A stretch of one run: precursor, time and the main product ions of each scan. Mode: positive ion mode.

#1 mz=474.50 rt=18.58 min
249.1830 46
341.0199 66
429.0890 41
445.1191 58
450.3593 43
451.3583 65
461.2933 66
464.3063 100
465.3295 42
468.3914 37

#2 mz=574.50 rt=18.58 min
489.3122 32
495.3872 35
512.4171 100
513.4194 35
539.4149 22
553.3145 34
556.4379 40
559.3791 26
559.4727 21
561.4875 17

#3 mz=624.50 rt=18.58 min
533.3498 37
556.4424 67
557.4468 28
600.4593 27
607.2297 33
610.1845 35
611.1869 24
619.4879 32
620.4410 100
621.4392 47

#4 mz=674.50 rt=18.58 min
577.3689 44
600.4686 71
601.4671 25
621.3997 16
647.4304 14
651.2574 38
652.2625 12
664.4615 100
665.4578 57
666.4572 16

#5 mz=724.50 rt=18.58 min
184.0737 42
621.3997 63
622.3987 21
644.4893 90
645.4979 40
665.4230 20
703.5673 20
708.4858 100
709.4721 58
710.4987 17

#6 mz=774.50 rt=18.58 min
184.0731 52
185.0749 5
688.5220 7
737.4443 6
752.5132 10
756.5491 4
758.5659 100
759.5679 51
760.5794 38
761.5787 15

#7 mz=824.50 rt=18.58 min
184.0742 45
806.5732 53
807.5788 33
808.5812 51
809.5778 33
810.5979 45
811.6038 39
820.5273 100
821.5242 51
822.5249 25

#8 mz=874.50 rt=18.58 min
546.3262 100
776.5687 79
797.5303 80
851.4449 49
854.5098 66
858.5440 64
862.4957 65
868.4755 53
871.3835 51
872.5502 54

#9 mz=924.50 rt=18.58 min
546.3306 100
627.5340 47
796.5193 55
888.1945 41
906.5658 41
907.4431 47
908.2600 51
910.2316 42
915.4231 65
922.4791 45

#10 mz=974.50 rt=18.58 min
546.3315 100
547.3260 41
898.1902 28
960.1585 36
960.6428 29
963.4250 31
967.1866 29
968.6276 28
970.1754 29
970.5526 28

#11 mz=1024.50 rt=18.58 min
546.3344 100
548.3093 55
1004.5286 44
1006.6437 44
1007.5808 37
1007.6777 32
1008.8031 42
1011.5914 32
1013.6531 32
1021.8978 32

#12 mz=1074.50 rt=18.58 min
546.3336 100
547.3350 45
548.3063 38
1054.2777 34
1055.3203 34
1055.6859 51
1066.5939 62
1067.5371 49
1071.5966 40
1072.5416 36

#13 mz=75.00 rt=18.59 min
53.0011 24
53.0371 8
56.0474 9
58.0661 7
59.0488 100
60.0482 9
60.0787 9
61.0335 15
69.0434 14
70.0626 9

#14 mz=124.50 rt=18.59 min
55.0532 14
58.0650 58
59.0480 59
59.0714 14
65.0380 22
72.0805 17
73.0649 16
118.0860 100
121.0288 20
122.0908 14

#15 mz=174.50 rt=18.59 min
73.0657 13
91.0562 13
135.0474 53
149.0238 60
150.0280 21
156.0827 12
158.0965 14
158.1560 100
162.1142 22
170.0947 17

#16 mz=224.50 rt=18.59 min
119.0862 27
149.0247 99
155.0730 28
159.0679 40
165.0583 36
205.1622 100
217.1098 45
219.1762 36
220.1848 27
222.1130 28

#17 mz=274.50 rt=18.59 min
57.0703 3
121.0260 4
149.0232 100
150.0255 11
161.0955 3
201.0482 4
205.0876 5
256.2996 10
257.2986 3
270.3089 5

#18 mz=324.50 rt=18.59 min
131.0847 20
133.0969 16
145.0993 16
147.0794 50
163.0751 56
285.2166 22
303.2297 100
304.2300 21
304.2982 60
312.3361 18

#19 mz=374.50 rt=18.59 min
85.0274 40
149.0226 28
163.0756 100
335.2856 22
337.3078 14
341.2644 17
354.3380 18
355.0894 14
359.1982 28
365.1385 29

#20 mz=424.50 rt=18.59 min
85.0293 17
341.2653 9
390.2711 7
400.3431 100
401.3474 51
402.3592 10
408.2888 16
410.2976 20
411.2907 9
417.2749 6

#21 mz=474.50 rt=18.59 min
147.0685 39
184.0741 57
341.0187 70
429.0859 41
445.1204 55
451.3626 94
461.2982 65
464.3120 100
465.3168 52
468.3828 65

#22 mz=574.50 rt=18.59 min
489.3186 38
495.3911 47
512.4141 100
539.4144 28
553.3133 64
556.4404 76
557.4448 29
559.3839 39
559.4691 37
561.4838 31

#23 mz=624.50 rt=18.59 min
533.3447 43
539.4166 28
556.4420 82
557.4473 32
600.4638 31
610.1842 48
615.4373 35
619.4798 31
620.4387 100
621.4348 58

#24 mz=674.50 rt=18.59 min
577.3719 44
583.4406 17
600.4686 96
601.4691 35
621.3984 28
651.2572 37
653.2657 12
663.4293 11
664.4667 100
665.4530 53

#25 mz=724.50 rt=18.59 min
184.0729 54
621.3942 44
622.4059 20
644.4880 89
645.5045 40
665.4148 32
708.4822 100
709.4896 33
710.4744 23
720.5177 21

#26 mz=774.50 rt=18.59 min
184.0720 52
185.0748 5
688.5129 9
737.4504 5
752.5163 7
756.5533 5
758.5650 100
759.5708 46
760.5770 39
761.5718 14

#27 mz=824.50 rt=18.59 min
184.0722 53
732.5362 38
806.5601 71
807.5681 29
808.5775 49
810.5946 44
811.6074 39
816.5665 35
820.5190 100
821.5217 56

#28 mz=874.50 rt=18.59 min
546.3410 59
548.3171 56
627.5350 52
776.5721 100
777.5856 63
855.5359 70
857.4927 46
859.4977 60
864.5319 53
870.5226 48

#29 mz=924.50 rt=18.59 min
546.3367 84
548.3157 58
822.2885 74
840.2497 68
906.2275 100
912.5704 82
917.5542 82
917.9736 54
920.5626 54
922.0011 69

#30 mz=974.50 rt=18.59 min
470.5741 52
546.3156 100
547.3230 61
674.3839 57
954.2242 45
962.4788 53
962.6364 53
965.5630 66
971.0019 51
972.0717 56

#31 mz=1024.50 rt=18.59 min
530.3532 49
546.3281 100
548.3132 54
1006.6533 46
1007.6380 66
1013.6110 43
1017.5438 58
1018.2266 44
1018.6823 66
1022.5454 44

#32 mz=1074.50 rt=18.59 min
530.3545 55
546.3231 100
547.3328 59
548.3026 76
1052.5881 51
1056.2245 66
1058.6691 62
1062.5560 51
1069.8026 51
1071.6180 73

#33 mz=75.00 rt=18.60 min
51.0236 5
53.0038 6
53.0404 6
56.0501 4
57.0351 5
59.0493 100
60.0525 15
60.0805 7
61.0330 14
69.0451 20

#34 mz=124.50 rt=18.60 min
58.0658 65
59.0504 34
59.0731 26
65.0394 16
72.0806 11
77.0399 14
106.0676 12
118.0872 100
119.0890 11
121.0301 14

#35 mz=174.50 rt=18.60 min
102.0920 24
107.0531 23
131.0993 21
135.0452 46
149.0233 72
157.0952 21
158.1547 100
162.1201 29
163.0423 20
169.0813 20

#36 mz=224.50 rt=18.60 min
91.0529 27
129.0683 25
149.0226 100
165.0563 34
205.1586 71
214.0901 25
217.1097 37
219.1712 31
220.1811 51
222.1115 27

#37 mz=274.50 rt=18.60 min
57.0703 5
121.0287 3
149.0232 100
150.0260 14
201.0465 4
205.0875 8
221.1183 3
256.2992 10
270.2803 3
270.3123 8

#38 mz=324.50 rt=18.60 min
91.0546 22
119.0863 25
131.0856 31
147.0804 73
163.0752 86
285.2238 24
303.2289 100
304.2379 23
304.3009 69
313.2352 22

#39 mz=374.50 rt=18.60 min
85.0292 26
105.0347 13
149.0242 20
163.0764 100
335.2805 20
337.3087 12
341.2708 22
353.2809 12
359.2006 23
365.1338 32

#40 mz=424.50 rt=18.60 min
85.0283 34
133.0848 8
341.2689 11
400.3391 100
401.3448 51
402.3479 12
408.2880 12
409.2928 7
410.2957 16
411.2942 7

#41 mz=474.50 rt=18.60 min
147.0669 44
184.0703 62
341.0148 72
429.0851 43
445.1151 52
451.3577 91
457.2891 42
464.3103 100
468.3885 64
471.3270 67

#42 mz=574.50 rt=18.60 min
495.3808 39
512.4150 100
539.4097 42
553.3139 71
554.3135 35
556.4391 84
557.4445 36
559.3806 35
559.4658 41
571.3373 42

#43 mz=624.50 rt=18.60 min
533.3465 36
556.4417 72
557.4463 31
607.2314 30
610.1817 41
611.1780 34
615.4347 33
619.4825 40
620.4366 100
621.4385 60

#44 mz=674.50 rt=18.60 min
577.3637 65
600.4636 96
601.4681 44
621.3926 25
647.4377 16
651.2553 44
657.3535 16
664.4594 100
665.4606 41
666.4269 25

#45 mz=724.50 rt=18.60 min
184.0729 50
621.3934 62
623.3940 17
627.4684 21
644.4958 100
645.4907 33
665.4256 21
703.5864 19
708.4845 82
709.4814 53

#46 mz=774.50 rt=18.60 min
184.0719 54
185.0744 7
688.5154 9
737.4491 5
752.5044 6
756.5430 5
758.5646 100
759.5712 51
760.5775 36
761.5846 15

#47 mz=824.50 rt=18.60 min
184.0736 40
732.5357 26
806.5641 58
807.5761 33
808.5740 46
810.5971 44
816.5763 28
820.5245 100
821.5267 42
822.5241 24

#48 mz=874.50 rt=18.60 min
546.3328 71
776.5807 100
797.5179 58
854.5599 63
856.5070 56
858.5710 77
859.5825 50
861.4661 55
863.4853 47
870.5122 50

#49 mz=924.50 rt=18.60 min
546.3301 78
627.5311 51
690.3920 100
692.3765 77
810.3132 81
906.5726 56
908.2347 66
910.2233 63
915.4329 95
922.0033 54

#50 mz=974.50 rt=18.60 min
546.3370 100
548.3189 67
618.4373 67
888.2001 62
902.2027 63
954.4312 50
959.5150 58
962.1552 86
962.5116 83
962.6206 86

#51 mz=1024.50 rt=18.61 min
546.3394 100
960.6408 32
1001.4600 49
1005.1611 35
1006.6166 57
1007.6442 93
1010.6791 29
1011.8602 29
1012.6914 40
1014.5564 29

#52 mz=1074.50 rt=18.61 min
546.3395 100
548.3146 52
798.5192 55
1051.6720 61
1055.7213 35
1060.7317 47
1063.5990 38
1066.6000 83
1066.6804 38
1072.5933 43

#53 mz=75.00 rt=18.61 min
51.0223 4
53.0017 13
53.0387 5
55.0504 7
56.0523 5
59.0485 100
60.0504 7
60.0789 5
61.0302 15
69.0442 10

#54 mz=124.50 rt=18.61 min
58.0662 73
59.0501 56
59.0723 19
65.0395 23
77.0387 13
91.0573 11
108.0820 12
114.0918 13
118.0876 100
121.0297 13

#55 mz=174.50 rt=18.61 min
91.0533 17
131.0856 15
133.0632 15
135.0416 49
149.0225 48
151.1033 20
158.0974 19
158.1524 100
162.1092 21
169.0759 16

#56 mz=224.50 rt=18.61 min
93.0709 22
131.0909 19
149.0228 100
159.0672 45
165.0529 32
177.1233 21
205.1576 91
217.1070 21
219.1746 25
220.1808 21

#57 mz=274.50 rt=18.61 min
57.0681 3
121.0301 4
149.0229 100
150.0258 12
177.1152 2
201.0481 3
205.0854 8
256.2982 9
270.2786 3
270.3167 7

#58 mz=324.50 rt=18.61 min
91.0546 22
105.0333 29
131.0867 22
147.0809 49
163.0766 100
212.2374 17
303.2337 81
304.2387 22
304.3006 47
313.2388 25

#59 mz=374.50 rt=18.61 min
85.0276 21
105.0327 13
149.0225 13
163.0749 100
164.0775 9
335.2840 10
341.2677 12
343.1524 9
359.1992 11
365.1376 19

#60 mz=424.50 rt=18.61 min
85.0270 18
341.2659 7
400.3415 100
401.3432 40
402.3453 10
408.2874 13
410.2998 19
411.3064 7
412.3142 8
413.2523 7

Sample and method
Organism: Homo sapiens
Mass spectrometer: TripleTOF 5600+
Sample: method: SWATH positive mode; clinical group: NASH without carcinoma; material: serum
Project: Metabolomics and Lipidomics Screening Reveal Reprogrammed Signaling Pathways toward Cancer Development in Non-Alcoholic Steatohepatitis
